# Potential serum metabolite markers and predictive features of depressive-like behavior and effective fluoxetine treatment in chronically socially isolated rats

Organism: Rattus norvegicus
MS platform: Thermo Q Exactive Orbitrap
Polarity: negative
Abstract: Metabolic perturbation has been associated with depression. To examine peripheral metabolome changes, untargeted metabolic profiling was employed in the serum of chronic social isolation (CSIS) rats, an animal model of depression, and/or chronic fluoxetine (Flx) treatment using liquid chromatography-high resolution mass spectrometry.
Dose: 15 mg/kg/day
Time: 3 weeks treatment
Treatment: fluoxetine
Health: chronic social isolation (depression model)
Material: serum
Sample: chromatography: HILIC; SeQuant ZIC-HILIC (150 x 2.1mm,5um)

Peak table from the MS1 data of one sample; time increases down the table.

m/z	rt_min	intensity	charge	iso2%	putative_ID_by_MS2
292.9866	11.36	6.4e5	1	-
588.8978	11.41	3.0e7	1	3
198.0502	11.41	7.3e6	-	-
130.0633	11.41	3.0e6	-	-
88.0410	11.41	2.8e6	-	-
173.0939	11.41	2.5e6	-	-
91.0043	11.41	2.2e6	-	-
733.4114	11.41	1.1e6	-	-
241.0808	11.41	1.0e6	-	-
767.4047	11.41	9.7e5	-	-
699.4176	11.41	9.3e5	2	-
665.4230	11.41	7.3e5	-	-
725.3746	11.46	1.8e6	2	-
656.8854	11.52	2.2e7	1	-
724.8730	11.52	1.7e7	1	-
792.8604	11.52	1.1e7	1	4
690.8792	11.52	6.3e6	1	-
622.8916	11.52	5.3e6	1	-
758.8668	11.52	5.2e6	1	-
860.8479	11.52	3.3e6	1	-
826.8539	11.52	2.4e6	1	-
657.3869	11.52	1.7e6	1	-
691.3808	11.52	1.5e6	2	-
759.3685	11.52	1.5e6	2	-
793.3621	11.52	1.3e6	2	-
65.4352	11.52	1.3e6	-	-
623.3933	11.52	1.2e6	2	-
534.9253	11.52	9.8e5	1	-
589.3992	11.52	6.6e5	1	-
87.0093	11.62	1.6e6	-	-
112.9827	11.68	1.1e6	-	-
146.0470	11.73	8.9e6	-	-
236.0156	11.73	6.7e6	-	-
304.0026	11.73	4.0e6	-	-
168.0288	11.73	3.7e6	-	-
371.9900	11.73	3.3e6	-	-
214.0339	11.73	2.8e6	-	-
439.9774	11.73	2.5e6	-	-
507.9646	11.73	2.3e6	-	-
575.9524	11.73	2.0e6	-	-
643.9403	11.73	1.8e6	-	-
711.9277	11.73	1.3e6	-	-
779.9159	11.73	1.1e6	-	-
128.0366	11.73	1.0e6	-	-
466.9882	11.73	8.0e5	-	-
534.9752	11.73	7.9e5	-	-
718.4004	11.73	7.8e5	-	-
684.4070	11.73	7.5e5	-	-
650.4131	11.73	7.5e5	-	-
786.3880	11.73	7.0e5	-	-
195.0393	11.73	6.3e5	-	-
112.9830	11.79	8.3e5	-	-
92.0351	11.79	6.6e5	-	-
91.0043	11.84	2.3e6	1	-
89.0250	11.95	5.1e7	-	-
349.0240	11.95	8.4e6	1	2
417.0115	11.95	6.2e6	1	-
225.0620	11.95	5.1e6	1	2
484.9987	11.95	4.0e6	1	-
552.9860	11.95	2.8e6	-	-
87.0093	11.95	1.9e6	-	-
620.9741	11.95	1.8e6	-	-
653.0499	11.95	1.2e6	-	-
189.0888	11.95	6.2e5	-	-
145.0630	12.00	2.0e8	1	1	C5H9N2O3-
213.0499	12.00	4.7e7	1	-
313.1130	12.00	2.6e7	-	-
127.0526	12.00	1.4e7	1	-
281.0366	12.00	1.0e7	1	-
128.0367	12.00	8.0e6	1	-
449.0876	12.00	3.7e6	-	-
517.0747	12.00	2.1e6	-	-
257.0756	12.00	1.5e6	1	-
146.0602	12.00	1.5e6	-	-
92.0352	12.00	7.1e5	-	-
164.0398	12.11	1.5e6	-	-
199.0343	12.17	1.9e6	1	11
240.0104	12.17	6.2e5	-	-
89.0250	12.22	5.1e7	1	1
104.0364	12.22	5.1e7	1	1
131.0474	12.22	1.7e7	1	1
172.0237	12.22	6.1e6	1	-
231.0601	12.22	4.7e6	-	-
74.0249	12.22	2.8e6	1	-
108.0436	12.22	2.2e6	-	-
258.0705	12.22	1.8e6	-	-
188.1048	12.22	1.5e6	-	-
135.0311	12.22	1.4e6	1	-
113.0369	12.22	1.4e6	-	-
114.0209	12.22	6.9e5	-	-
89.0250	12.33	4.9e7	-	-
132.0314	12.33	2.2e6	1	-
137.0418	12.33	8.7e5	-	-
89.0234	12.49	7.8e5	-	-
91.0043	12.66	1.9e6	-	-
203.0681	12.66	1.6e6	1	-
103.0411	12.71	6.4e5	-	-
131.0838	12.77	3.3e7	1	-
174.0892	12.77	2.7e7	1	-
349.1840	12.77	2.3e6	-	-
242.0761	12.77	1.8e6	1	-
195.0516	12.77	1.7e6	1	-
90.0283	12.77	1.7e6	-	-
87.0094	12.77	1.7e6	-	-
371.1658	12.77	8.2e5	-	-
165.0413	12.77	6.1e5	1	2
89.0250	12.88	4.7e7	1	-
91.0043	12.88	1.8e6	-	-
274.1044	13.04	2.3e6	1	-
214.0492	13.04	1.6e6	1	-	C5H13NO6P-
91.0043	13.10	1.8e6	-	-
253.0501	13.37	2.5e6	1	-
91.0043	13.43	1.6e6	-	-
630.8026	13.60	1.9e6	2	-
89.0238	13.82	8.2e5	-	-
92.0351	13.87	7.2e5	-	-
89.0250	13.98	4.6e7	1	-
302.1011	13.98	7.4e6	1	2	C9H21NO8P-
242.0802	13.98	2.4e6	1	1
87.0094	14.04	1.5e6	-	-
91.0043	14.31	1.7e6	-	-
89.0250	14.47	4.3e7	-	-
87.0094	14.47	1.5e6	-	-
103.0411	14.47	6.5e5	-	-
158.9795	14.69	1.7e6	1	15
61.9882	14.69	6.4e5	-	-
89.0250	14.80	4.4e7	-	-
90.0284	14.96	1.5e6	-	-
87.0093	14.96	1.5e6	-	-
112.9386	15.02	7.9e5	-	-
89.0250	15.40	4.4e7	-	-
112.9870	15.46	2.0e6	-	-
91.0043	15.62	2.1e6	-	-
89.0250	15.73	4.3e7	-	-
96.9610	15.84	1.4e6	-	-
61.9882	15.84	6.7e5	-	-
89.0251	16.01	4.3e7	-	-
112.9870	16.01	2.0e6	-	-
154.0633	16.17	5.2e7	1	-
89.0250	16.17	4.9e7	1	-
163.0744	16.17	1.0e7	-	-
91.0043	16.17	2.9e6	-	-
87.0094	16.17	1.6e6	-	-
309.1315	16.17	1.1e6	1	-	C12H17N6O4-
110.0737	16.17	6.5e5	1	-
92.0351	16.39	8.5e5	-	-
89.0250	16.44	4.9e7	-	-
173.1052	16.50	6.3e7	1	-
131.0838	16.50	2.2e7	1	-
183.1133	16.50	3.7e6	-	-
347.2158	16.50	1.6e6	-	-
156.0790	16.50	1.4e6	1	-
219.1102	16.50	1.2e6	1	-
393.2214	16.50	1.0e6	-	-
174.1026	16.50	9.1e5	1	-
138.0946	16.50	9.1e5	-	-
241.0920	16.50	7.2e5	1	-
567.3331	16.50	6.9e5	1	-
168.0788	16.61	4.9e6	1	-
87.0094	16.83	1.5e6	-	-
145.0994	16.88	9.0e6	1	-
90.0284	16.88	1.6e6	-	-
92.0351	16.88	9.0e5	-	-
103.0411	16.88	6.9e5	-	-
87.0094	16.93	1.4e6	-	-
91.0043	17.27	1.9e6	-	-
131.0838	17.27	1.2e6	1	-
87.0094	17.54	1.3e6	-	-
89.0250	17.87	4.0e7	-	-
89.0250	18.09	4.0e7	-	-
92.0351	18.09	8.9e5	-	-
91.0043	18.15	2.3e6	-	-
307.1510	18.15	1.3e6	1	-
87.0094	18.20	1.4e6	-	-
89.0250	18.37	4.1e7	-	-
92.0350	18.53	8.1e5	-	-
92.0351	18.86	9.4e5	-	-
89.0250	18.92	4.1e7	1	-
92.0351	19.19	8.9e5	-	-
112.9870	19.36	2.0e6	-	-
91.0043	19.47	2.6e6	-	-
89.0250	19.74	3.9e7	-	-
87.0094	19.74	1.4e6	-	-
92.0351	19.74	9.4e5	-	-
103.0411	19.74	6.2e5	-	-
92.0350	20.01	8.6e5	-	-
174.9569	20.07	4.4e6	1	1
91.0043	20.07	2.7e6	-	-
89.0250	20.34	3.9e7	-	-
89.0251	20.72	3.8e7	1	-
91.0043	20.83	2.4e6	-	-
112.9870	20.83	1.8e6	-	-
87.0094	20.83	1.3e6	-	-
89.0250	21.10	3.8e7	-	-
92.0351	21.22	9.5e5	-	-
89.0250	21.27	3.9e7	-	-
112.9870	21.43	2.0e6	-	-
92.0351	21.49	9.9e5	-	-
89.0250	21.54	4.0e7	1	-
89.0251	22.09	3.7e7	-	-
